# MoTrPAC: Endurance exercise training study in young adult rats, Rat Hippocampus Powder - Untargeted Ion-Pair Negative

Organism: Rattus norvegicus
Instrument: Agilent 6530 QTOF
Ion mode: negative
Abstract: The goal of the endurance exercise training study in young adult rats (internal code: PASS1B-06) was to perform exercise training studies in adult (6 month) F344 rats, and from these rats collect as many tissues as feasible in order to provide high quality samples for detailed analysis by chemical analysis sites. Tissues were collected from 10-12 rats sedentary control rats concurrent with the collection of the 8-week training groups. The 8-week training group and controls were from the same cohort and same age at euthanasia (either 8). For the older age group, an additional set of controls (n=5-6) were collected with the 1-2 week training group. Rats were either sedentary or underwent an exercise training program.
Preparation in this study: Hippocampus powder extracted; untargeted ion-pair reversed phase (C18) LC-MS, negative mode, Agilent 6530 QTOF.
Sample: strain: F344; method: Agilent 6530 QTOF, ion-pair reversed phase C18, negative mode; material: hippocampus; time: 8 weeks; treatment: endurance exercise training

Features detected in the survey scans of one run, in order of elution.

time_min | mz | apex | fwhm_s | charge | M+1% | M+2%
13.48 | 623.019 | 1.4e3 | 9 | - | - | -
13.48 | 945.068 | 1.4e3 | 22 | - | - | -
13.48 | 941.057 | 1.3e3 | 27 | - | - | -
13.48 | 551.028 | 1.3e3 | 30 | - | - | -
13.48 | 844.052 | 1.3e3 | 20 | - | - | -
13.48 | 587.014 | 1.3e3 | 21 | - | - | -
13.48 | 778.042 | 1.2e3 | 8 | - | - | -
13.48 | 766.052 | 1.2e3 | 16 | - | - | -
13.48 | 694.046 | 1.2e3 | 19 | - | - | -
13.48 | 746.040 | 1.2e3 | 9 | - | - | -
13.48 | 905.048 | 1.2e3 | 11 | - | - | -
13.48 | 730.042 | 1.1e3 | 11 | - | - | -
13.48 | 648.044 | 9.7e2 | 32 | - | - | -
13.50 | 855.051 | 2.1e3 | 29 | 1 | 56 | -
13.50 | 721.046 | 2.0e3 | 28 | - | - | -
13.50 | 807.046 | 2.0e3 | 9 | - | - | -
13.50 | 791.042 | 2.0e3 | 24 | - | - | -
13.50 | 803.049 | 1.8e3 | 8 | - | - | -
13.50 | 885.057 | 1.8e3 | 24 | 1 | 48 | 84
13.50 | 861.054 | 1.8e3 | 31 | - | - | -
13.50 | 899.053 | 1.7e3 | 20 | - | - | -
13.52 | 769.044 | 2.3e3 | 38 | 1 | 61 | -
13.52 | 316.921 | 2.2e3 | 27 | - | - | -
13.52 | 775.042 | 2.2e3 | 34 | - | - | -
13.52 | 737.042 | 2.0e3 | 47 | - | - | -
13.52 | 687.033 | 2.0e3 | 30 | 1 | 61 | 89
13.52 | 823.046 | 2.0e3 | 27 | - | - | -
13.52 | 833.052 | 1.9e3 | 35 | 1 | 85 | -
13.52 | 671.037 | 1.4e3 | 7 | - | - | -
13.52 | 607.035 | 1.1e3 | 6 | - | - | -
13.53 | 791.047 | 2.3e3 | 32 | - | - | -
13.53 | 843.054 | 2.1e3 | 43 | - | - | -
13.53 | 795.047 | 2.0e3 | 37 | - | - | -
13.53 | 783.046 | 2.0e3 | 33 | - | - | -
13.53 | 763.034 | 2.0e3 | 21 | - | - | -
13.53 | 831.055 | 2.0e3 | 31 | - | - | -
13.53 | 851.050 | 1.8e3 | 33 | - | - | -
13.53 | 679.037 | 1.7e3 | 27 | - | - | -
13.53 | 909.056 | 1.6e3 | 41 | - | - | -
13.53 | 863.056 | 1.6e3 | 20 | - | - | -
13.53 | 617.028 | 1.6e3 | 32 | - | - | -
13.53 | 734.047 | 1.5e3 | 9 | - | - | -
13.53 | 667.028 | 1.5e3 | 14 | - | - | -
13.53 | 780.057 | 1.5e3 | 33 | - | - | -
13.53 | 901.057 | 1.4e3 | 27 | - | - | -
13.53 | 636.016 | 1.3e3 | 11 | - | - | -
13.53 | 744.045 | 1.3e3 | 21 | - | - | -
13.53 | 646.031 | 1.2e3 | 26 | - | - | -
13.53 | 704.052 | 1.2e3 | 8 | - | - | -
13.53 | 748.036 | 1.1e3 | 9 | - | - | -
13.53 | 666.037 | 1.1e3 | 25 | - | - | -
13.53 | 774.046 | 1.0e3 | 8 | - | - | -
13.55 | 801.052 | 2.6e3 | 15 | - | - | -
13.55 | 697.043 | 2.2e3 | 33 | - | - | -
13.55 | 695.035 | 2.1e3 | 32 | - | - | -
13.55 | 739.049 | 2.0e3 | 7 | - | - | -
13.55 | 847.049 | 1.9e3 | 23 | - | - | -
13.55 | 713.037 | 1.9e3 | 14 | 1 | 61 | -
13.55 | 693.043 | 1.8e3 | 9 | - | - | -
13.55 | 750.042 | 1.5e3 | 18 | - | - | -
13.55 | 921.058 | 1.4e3 | 15 | 1 | 65 | 80
13.55 | 569.025 | 1.4e3 | 32 | - | - | -
13.55 | 615.032 | 1.3e3 | 19 | - | - | -
13.55 | 736.045 | 1.3e3 | 24 | - | - | -
13.55 | 625.041 | 1.2e3 | 10 | - | - | -
13.55 | 591.025 | 1.1e3 | 13 | - | - | -
13.57 | 785.048 | 2.4e3 | 42 | 1 | 56 | -
13.57 | 675.033 | 2.2e3 | 57 | - | - | -
13.57 | 803.042 | 2.1e3 | 4 | - | - | -
13.57 | 773.049 | 2.1e3 | 21 | 1 | 75 | -
13.57 | 661.028 | 2.1e3 | 19 | - | - | -
13.57 | 711.038 | 2.0e3 | 48 | - | - | -
13.57 | 781.038 | 2.0e3 | 29 | - | - | -
13.57 | 853.056 | 1.8e3 | 31 | - | - | -
13.57 | 673.025 | 1.7e3 | 36 | - | - | -
13.57 | 706.042 | 1.4e3 | 30 | - | - | -
13.57 | 754.035 | 1.3e3 | 13 | - | - | -
13.57 | 603.022 | 1.3e3 | 10 | - | - | -
13.57 | 862.054 | 1.1e3 | 7 | - | - | -
13.57 | 692.037 | 1.1e3 | 27 | - | - | -
13.57 | 882.053 | 1.0e3 | 5 | - | - | -
13.57 | 630.028 | 9.3e2 | 9 | - | - | -
13.58 | 739.034 | 2.3e3 | 13 | - | - | -
13.58 | 745.037 | 2.2e3 | 48 | - | - | -
13.58 | 725.036 | 2.1e3 | 7 | - | - | -
13.58 | 835.052 | 2.1e3 | 12 | 1 | 72 | 100
13.58 | 825.051 | 1.9e3 | 32 | - | - | -
13.58 | 731.033 | 1.9e3 | 21 | - | - | -
13.58 | 447.135 | 1.8e3 | 12 | - | - | -
13.58 | 641.033 | 1.8e3 | 14 | - | - | -
13.58 | 735.048 | 1.7e3 | 13 | - | - | -
13.58 | 762.052 | 1.5e3 | 36 | - | - | -
13.58 | 631.025 | 1.4e3 | 17 | - | - | -
13.58 | 879.067 | 1.4e3 | 8 | - | - | -
13.58 | 907.064 | 1.3e3 | 15 | 1 | 77 | -
13.58 | 852.047 | 1.2e3 | 14 | - | - | -
13.58 | 609.025 | 1.2e3 | 8 | - | - | -
13.58 | 726.056 | 1.1e3 | 9 | - | - | -
13.58 | 894.061 | 1.0e3 | 7 | - | - | -
13.60 | 807.057 | 2.3e3 | 9 | - | - | -
13.60 | 795.039 | 2.3e3 | 7 | - | - | -
13.60 | 805.047 | 2.3e3 | 45 | 1 | 60 | -
13.60 | 821.043 | 2.1e3 | 41 | - | - | -
13.60 | 699.028 | 1.7e3 | 30 | - | - | -
13.60 | 657.040 | 1.6e3 | 6 | - | - | -
13.60 | 883.057 | 1.6e3 | 29 | 1 | 72 | -
13.60 | 891.054 | 1.4e3 | 30 | - | - | -
13.60 | 905.061 | 1.3e3 | 19 | - | - | -
13.60 | 919.061 | 1.2e3 | 23 | 1 | 74 | -
13.60 | 449.154 | 1.2e3 | 5 | - | - | -
13.60 | 860.045 | 1.1e3 | 10 | - | - | -
13.62 | 821.054 | 2.5e3 | 12 | - | - | -
13.62 | 841.055 | 2.4e3 | 13 | 1 | 55 | -
13.62 | 753.042 | 2.2e3 | 51 | - | - | -
13.62 | 881.060 | 1.7e3 | 25 | - | - | -
13.62 | 698.047 | 1.3e3 | 33 | - | - | -
13.62 | 770.035 | 1.3e3 | 6 | - | - | -
13.62 | 931.078 | 1.2e3 | 10 | - | - | -
13.62 | 888.064 | 1.2e3 | 38 | - | - | -
13.62 | 949.072 | 9.9e2 | 10 | 1 | 57 | -
13.62 | 668.043 | 9.7e2 | 12 | - | - | -
13.63 | 751.038 | 2.6e3 | 24 | - | - | -
13.63 | 789.047 | 2.3e3 | 29 | - | - | -
13.63 | 781.050 | 2.0e3 | 12 | - | - | -
13.63 | 847.068 | 1.9e3 | 9 | - | - | -
13.63 | 772.059 | 1.6e3 | 17 | - | - | -
13.63 | 708.039 | 1.5e3 | 26 | - | - | -
13.63 | 742.046 | 1.5e3 | 8 | - | - | -
13.63 | 893.063 | 1.5e3 | 23 | - | - | -
13.63 | 816.061 | 1.4e3 | 16 | - | - | -
13.63 | 685.025 | 1.4e3 | 6 | - | - | -
13.63 | 866.061 | 1.4e3 | 28 | - | - | -
13.63 | 886.044 | 1.1e3 | 9 | - | - | -
13.63 | 930.053 | 1.0e3 | 7 | - | - | -
13.63 | 957.058 | 9.7e2 | 8 | - | - | -
13.65 | 448.175 | 2.9e3 | 6 | - | - | -
13.65 | 787.048 | 2.4e3 | 50 | - | - | -
13.65 | 777.042 | 2.4e3 | 27 | - | - | -
13.65 | 767.047 | 2.3e3 | 42 | - | - | -
13.65 | 705.041 | 2.2e3 | 39 | - | - | -
13.65 | 851.060 | 2.1e3 | 17 | - | - | -
13.65 | 775.054 | 2.1e3 | 7 | - | - | -
13.65 | 738.059 | 1.7e3 | 16 | - | - | -
13.65 | 703.032 | 1.7e3 | 24 | - | - | -
13.65 | 796.057 | 1.5e3 | 25 | - | - | -
13.65 | 901.063 | 1.3e3 | 18 | - | - | -
13.65 | 607.021 | 1.2e3 | 16 | - | - | -
13.65 | 896.069 | 1.2e3 | 8 | - | - | -
13.65 | 642.026 | 9.6e2 | 9 | - | - | -
13.65 | 985.066 | 9.2e2 | 5 | - | - | -
13.67 | 362.158 | 3.1e3 | 7 | - | - | -
13.67 | 799.043 | 2.6e3 | 32 | - | - | -
13.67 | 729.041 | 2.4e3 | 44 | - | - | -
13.67 | 809.047 | 2.4e3 | 47 | - | - | -
13.67 | 797.048 | 2.4e3 | 43 | 1 | 70 | -
13.67 | 747.042 | 2.3e3 | 33 | 1 | 71 | -
13.67 | 859.052 | 2.1e3 | 16 | - | - | -
13.67 | 827.047 | 2.1e3 | 39 | - | - | -
13.67 | 759.043 | 2.0e3 | 19 | - | - | -
13.67 | 669.026 | 1.9e3 | 26 | 1 | 47 | 97
13.67 | 857.052 | 1.9e3 | 44 | - | - | -
13.67 | 655.025 | 1.9e3 | 16 | - | - | -
13.67 | 867.063 | 1.8e3 | 18 | - | - | -
13.67 | 802.061 | 1.8e3 | 10 | - | - | -
13.67 | 818.052 | 1.8e3 | 17 | - | - | -
13.67 | 673.037 | 1.6e3 | 9 | - | - | -
13.67 | 645.024 | 1.6e3 | 15 | - | - | -
13.67 | 643.026 | 1.5e3 | 19 | - | - | -
13.67 | 820.054 | 1.4e3 | 24 | - | - | -
13.67 | 734.053 | 1.4e3 | 17 | - | - | -
13.67 | 595.029 | 1.2e3 | 8 | - | - | -
13.67 | 718.044 | 1.1e3 | 9 | - | - | -
13.67 | 680.047 | 9.9e2 | 12 | - | - | -
13.67 | 682.025 | 9.6e2 | 16 | - | - | -
13.68 | 277.181 | 2.8e3 | 8 | - | - | -
13.68 | 741.044 | 2.5e3 | 26 | - | - | -
13.68 | 757.037 | 2.4e3 | 36 | - | - | -
13.68 | 743.037 | 2.4e3 | 37 | - | - | -
13.68 | 793.048 | 2.3e3 | 22 | 1 | 68 | -
13.68 | 811.050 | 2.2e3 | 44 | 1 | 68 | 91
13.68 | 733.038 | 2.2e3 | 55 | - | - | -
13.68 | 359.184 | 2.1e3 | 6 | - | - | -
13.68 | 823.052 | 2.0e3 | 21 | - | - | -
13.68 | 677.031 | 1.7e3 | 31 | - | - | -
13.68 | 870.068 | 1.7e3 | 13 | - | - | -
13.68 | 752.047 | 1.7e3 | 18 | - | - | -
13.68 | 710.045 | 1.6e3 | 40 | - | - | -
13.68 | 871.063 | 1.5e3 | 20 | 1 | 59 | -
13.68 | 756.051 | 1.5e3 | 19 | - | - | -
13.68 | 746.041 | 1.4e3 | 15 | - | - | -
13.68 | 846.051 | 1.4e3 | 15 | - | - | -
13.68 | 740.041 | 1.4e3 | 6 | - | - | -
13.68 | 754.050 | 1.3e3 | 15 | - | - | -
13.68 | 605.012 | 1.3e3 | 11 | - | - | -
13.68 | 714.048 | 1.3e3 | 13 | - | - | -
13.68 | 880.060 | 1.3e3 | 27 | - | - | -
13.68 | 941.071 | 1.2e3 | 32 | 1 | 57 | 100
13.68 | 712.031 | 1.1e3 | 10 | - | - | -
13.68 | 676.040 | 1.1e3 | 15 | - | - | -
13.68 | 690.054 | 1.1e3 | 5 | - | - | -
13.68 | 894.074 | 9.9e2 | 7 | - | - | -
13.68 | 623.028 | 9.5e2 | 13 | - | - | -
13.70 | 715.041 | 2.6e3 | 48 | 1 | 54 | -
13.70 | 803.052 | 2.2e3 | 15 | 1 | 78 | -
13.70 | 835.056 | 2.0e3 | 21 | - | - | -
13.70 | 707.030 | 2.0e3 | 12 | - | - | -
13.70 | 849.053 | 2.0e3 | 49 | - | - | -
13.70 | 693.032 | 1.8e3 | 33 | - | - | -
13.70 | 882.070 | 1.6e3 | 19 | - | - | -
13.70 | 768.052 | 1.4e3 | 22 | - | - | -
13.70 | 764.043 | 1.4e3 | 7 | - | - | -
13.70 | 689.024 | 1.3e3 | 8 | - | - | -
13.70 | 381.165 | 1.3e3 | 5 | - | - | -
13.70 | 744.050 | 1.3e3 | 12 | - | - | -
13.70 | 700.033 | 1.2e3 | 35 | - | - | -
13.70 | 910.076 | 1.2e3 | 6 | - | - | -
13.70 | 625.025 | 1.2e3 | 16 | - | - | -
13.70 | 939.059 | 1.1e3 | 6 | - | - | -
13.70 | 444.163 | 1.1e3 | 5 | - | - | -
13.70 | 609.010 | 1.1e3 | 14 | - | - | -
13.70 | 876.060 | 9.7e2 | 5 | - | - | -
13.70 | 914.059 | 9.6e2 | 9 | - | - | -
13.70 | 662.034 | 9.6e2 | 24 | - | - | -
13.72 | 719.029 | 2.4e3 | 22 | - | - | -
13.72 | 733.032 | 2.3e3 | 10 | - | - | -
13.72 | 819.048 | 2.2e3 | 51 | - | - | -
13.72 | 761.044 | 2.2e3 | 41 | - | - | -
13.72 | 725.035 | 2.1e3 | 15 | 1 | 64 | 109
13.72 | 651.025 | 1.9e3 | 7 | - | - | -
13.72 | 721.036 | 1.8e3 | 21 | - | - | -
13.72 | 847.053 | 1.8e3 | 4 | - | - | -
13.72 | 848.054 | 1.7e3 | 24 | - | - | -
13.72 | 724.043 | 1.7e3 | 18 | - | - | -
13.72 | 810.057 | 1.7e3 | 27 | - | - | -
13.72 | 697.031 | 1.7e3 | 17 | - | - | -
13.72 | 858.059 | 1.6e3 | 15 | - | - | -
13.72 | 911.051 | 1.5e3 | 32 | - | - | -
13.72 | 705.027 | 1.5e3 | 14 | - | - | -
13.72 | 862.063 | 1.5e3 | 20 | - | - | -
13.72 | 855.064 | 1.5e3 | 13 | - | - | -
13.72 | 786.046 | 1.5e3 | 18 | - | - | -
13.72 | 860.059 | 1.4e3 | 7 | - | - | -
13.72 | 856.052 | 1.4e3 | 5 | - | - | -
13.72 | 659.022 | 1.4e3 | 15 | - | - | -
13.72 | 684.032 | 1.3e3 | 18 | - | - | -
13.72 | 762.037 | 1.3e3 | 7 | - | - | -
13.72 | 627.023 | 1.3e3 | 13 | - | - | -
13.72 | 702.058 | 1.3e3 | 7 | - | - | -
13.72 | 704.044 | 1.2e3 | 22 | - | - | -
13.72 | 768.045 | 1.2e3 | 15 | - | - | -
13.72 | 628.023 | 1.2e3 | 13 | - | - | -
13.72 | 929.072 | 1.1e3 | 16 | - | - | -
13.72 | 688.048 | 1.1e3 | 12 | - | - | -
13.72 | 940.059 | 1.1e3 | 13 | - | - | -
13.72 | 641.021 | 1.1e3 | 9 | - | - | -
13.73 | 765.043 | 2.5e3 | 41 | 1 | 61 | -
13.73 | 868.066 | 2.3e3 | 40 | - | - | -
13.73 | 829.051 | 1.9e3 | 37 | 1 | 73 | -
13.73 | 815.050 | 1.9e3 | 17 | - | - | -
13.73 | 749.040 | 1.8e3 | 25 | - | - | -
13.73 | 663.031 | 1.8e3 | 27 | - | - | -
13.73 | 819.058 | 1.7e3 | 18 | - | - | -
13.73 | 837.056 | 1.7e3 | 11 | 1 | 77 | -
13.73 | 391.287 | 1.6e3 | 21 | - | - | -
13.73 | 722.049 | 1.3e3 | 8 | - | - | -
13.73 | 897.067 | 1.3e3 | 27 | - | - | -
13.73 | 589.023 | 1.1e3 | 12 | - | - | -
13.73 | 840.060 | 1.1e3 | 5 | - | - | -
13.73 | 934.059 | 1.1e3 | 27 | - | - | -
13.73 | 1179.043 | 1.1e3 | 9 | - | - | -
13.75 | 757.525 | 3.3e3 | 5 | 1 | 56 | -
13.75 | 779.040 | 2.4e3 | 25 | - | - | -
13.75 | 771.049 | 2.1e3 | 28 | - | - | -
13.75 | 759.053 | 1.9e3 | 6 | - | - | -
13.75 | 723.037 | 1.7e3 | 11 | - | - | -
13.75 | 867.051 | 1.6e3 | 18 | - | - | -
13.75 | 778.042 | 1.6e3 | 27 | - | - | -
13.75 | 782.481 | 1.5e3 | 9 | - | - | -
13.75 | 143.992 | 1.5e3 | 9 | - | - | -
13.75 | 730.050 | 1.3e3 | 9 | - | - | -
13.75 | 906.060 | 1.3e3 | 34 | - | - | -
13.75 | 751.098 | 1.1e3 | 6 | - | - | -
13.75 | 902.057 | 1.1e3 | 16 | - | - | -
13.75 | 920.063 | 9.6e2 | 9 | - | - | -
13.77 | 525.343 | 3.2e3 | 8 | - | - | -
13.77 | 401.899 | 3.2e3 | 50 | - | - | -
13.77 | 796.497 | 2.0e3 | 7 | 1 | 60 | -
13.77 | 747.033 | 1.8e3 | 5 | - | - | -
13.77 | 864.064 | 1.6e3 | 17 | - | - | -
13.77 | 828.048 | 1.5e3 | 33 | - | - | -
13.77 | 822.048 | 1.4e3 | 13 | - | - | -
13.77 | 856.070 | 1.3e3 | 5 | - | - | -
13.77 | 752.035 | 1.2e3 | 6 | - | - | -
13.77 | 951.069 | 1.2e3 | 11 | - | - | -
13.77 | 698.041 | 1.2e3 | 17 | - | - | -
13.77 | 754.059 | 1.2e3 | 11 | - | - | -
13.77 | 899.059 | 1.1e3 | 6 | - | - | -
13.77 | 881.046 | 1.0e3 | 9 | - | - | -
13.77 | 904.062 | 9.9e2 | 25 | - | - | -
13.77 | 892.075 | 9.5e2 | 12 | - | - | -
13.78 | 717.038 | 2.2e3 | 18 | - | - | -
13.78 | 835.567 | 1.9e3 | 6 | - | - | -
13.78 | 687.022 | 1.9e3 | 18 | - | - | -
13.78 | 832.591 | 1.8e3 | 5 | - | - | -
13.78 | 995.659 | 1.8e3 | 4 | - | - | -
13.78 | 231.943 | 1.8e3 | 36 | - | - | -
13.78 | 804.057 | 1.7e3 | 47 | - | - | -
13.78 | 804.527 | 1.7e3 | 5 | - | - | -
13.78 | 709.038 | 1.7e3 | 13 | - | - | -
13.78 | 740.046 | 1.6e3 | 10 | - | - | -
13.78 | 112.986 | 1.5e3 | 15 | - | - | -
13.78 | 832.060 | 1.4e3 | 25 | - | - | -
13.78 | 567.390 | 1.3e3 | 5 | - | - | -
13.78 | 720.043 | 1.2e3 | 6 | - | - | -
13.78 | 877.067 | 1.2e3 | 19 | - | - | -
13.78 | 793.522 | 1.2e3 | 6 | - | - | -
13.78 | 736.028 | 1.1e3 | 8 | - | - | -
13.78 | 644.034 | 1.0e3 | 11 | - | - | -
13.78 | 894.055 | 1.0e3 | 10 | - | - | -
13.78 | 908.051 | 9.2e2 | 4 | - | - | -
13.78 | 688.035 | 9.2e2 | 9 | - | - | -
13.80 | 885.069 | 2.1e3 | 16 | 1 | 53 | -
13.80 | 713.027 | 1.7e3 | 10 | - | - | -
13.80 | 850.056 | 1.7e3 | 16 | - | - | -
13.80 | 834.056 | 1.7e3 | 14 | - | - | -
13.80 | 879.057 | 1.6e3 | 9 | - | - | -
13.80 | 820.064 | 1.3e3 | 8 | - | - | -
13.80 | 694.036 | 1.3e3 | 24 | - | - | -
13.80 | 914.069 | 1.1e3 | 20 | - | - | -
13.80 | 605.021 | 1.0e3 | 15 | - | - | -
13.82 | 486.876 | 2.6e3 | 21 | - | - | -
13.82 | 747.040 | 2.3e3 | 13 | - | - | -
13.82 | 818.066 | 1.8e3 | 6 | - | - | -
13.82 | 796.046 | 1.6e3 | 19 | - | - | -
13.82 | 782.046 | 1.5e3 | 23 | - | - | -
13.82 | 816.050 | 1.5e3 | 12 | - | - | -
13.82 | 826.055 | 1.5e3 | 14 | - | - | -
13.82 | 848.070 | 1.5e3 | 28 | - | - | -
13.82 | 871.051 | 1.4e3 | 16 | - | - | -
13.82 | 912.067 | 1.1e3 | 31 | - | - | -
13.82 | 712.415 | 1.0e3 | 5 | - | - | -
13.82 | 921.065 | 1.0e3 | 8 | - | - | -
13.82 | 690.040 | 9.7e2 | 7 | - | - | -
13.83 | 741.035 | 2.6e3 | 16 | - | - | -
13.83 | 695.028 | 2.0e3 | 11 | - | - | -
13.83 | 755.046 | 1.8e3 | 9 | - | - | -
13.83 | 900.075 | 1.6e3 | 33 | - | - | -
13.83 | 651.018 | 1.5e3 | 9 | - | - | -
13.83 | 847.058 | 1.5e3 | 6 | - | - | -
13.83 | 838.065 | 1.5e3 | 19 | - | - | -
13.83 | 872.054 | 1.5e3 | 36 | 1 | 86 | -
13.83 | 881.064 | 1.3e3 | 7 | - | - | -
13.83 | 870.068 | 1.3e3 | 13 | - | - | -
13.83 | 667.023 | 1.1e3 | 14 | - | - | -
13.83 | 922.076 | 1.1e3 | 10 | - | - | -
13.83 | 916.062 | 9.3e2 | 10 | - | - | -
13.83 | 601.012 | 9.3e2 | 10 | - | - | -
13.85 | 287.122 | 1.8e3 | 6 | - | - | -
13.85 | 693.031 | 1.7e3 | 15 | - | - | -
13.85 | 806.055 | 1.6e3 | 8 | - | - | -
13.85 | 824.058 | 1.6e3 | 6 | - | - | -
13.85 | 802.049 | 1.6e3 | 37 | - | - | -
13.85 | 821.054 | 1.5e3 | 13 | - | - | -
13.85 | 790.046 | 1.4e3 | 9 | - | - | -
13.85 | 854.065 | 1.4e3 | 11 | - | - | -
13.85 | 866.070 | 1.4e3 | 12 | - | - | -
13.85 | 678.022 | 1.2e3 | 10 | - | - | -
13.85 | 929.054 | 1.2e3 | 6 | - | - | -
13.85 | 842.074 | 1.1e3 | 12 | - | - | -
13.85 | 886.056 | 1.1e3 | 19 | - | - | -
13.85 | 954.061 | 1.1e3 | 11 | - | - | -
13.85 | 556.985 | 1.1e3 | 8 | - | - | -
13.85 | 870.057 | 1.0e3 | 9 | - | - | -
13.85 | 636.012 | 9.7e2 | 9 | - | - | -
13.87 | 496.309 | 2.1e3 | 16 | - | - | -
13.87 | 851.046 | 1.4e3 | 16 | - | - | -
13.87 | 850.066 | 1.3e3 | 19 | - | - | -
13.87 | 692.041 | 1.3e3 | 12 | - | - | -
13.87 | 792.050 | 1.3e3 | 13 | - | - | -
13.87 | 840.058 | 1.2e3 | 19 | - | - | -
13.87 | 899.041 | 1.1e3 | 20 | - | - | -
13.88 | 656.831 | 3.3e3 | 54 | - | - | -
13.88 | 856.055 | 1.5e3 | 10 | - | - | -
13.88 | 769.030 | 1.4e3 | 15 | - | - | -
13.88 | 814.058 | 1.4e3 | 21 | - | - | -
13.88 | 788.054 | 1.4e3 | 24 | - | - | -
13.88 | 759.037 | 1.3e3 | 14 | - | - | -
13.88 | 715.026 | 1.3e3 | 11 | - | - | -
13.88 | 742.047 | 1.3e3 | 8 | - | - | -
13.88 | 884.070 | 1.2e3 | 16 | - | - | -
13.88 | 514.361 | 1.1e3 | 6 | - | - | -
13.88 | 655.007 | 1.1e3 | 18 | - | - | -
13.88 | 878.064 | 9.8e2 | 25 | - | - | -
13.90 | 571.854 | 2.8e3 | 74 | - | - | -
13.90 | 836.058 | 1.7e3 | 19 | - | - | -
13.90 | 827.057 | 1.4e3 | 9 | - | - | -
13.90 | 859.058 | 1.3e3 | 6 | - | - | -
13.90 | 846.075 | 1.2e3 | 5 | - | - | -
13.90 | 781.023 | 1.2e3 | 15 | - | - | -
13.90 | 839.062 | 1.1e3 | 8 | - | - | -
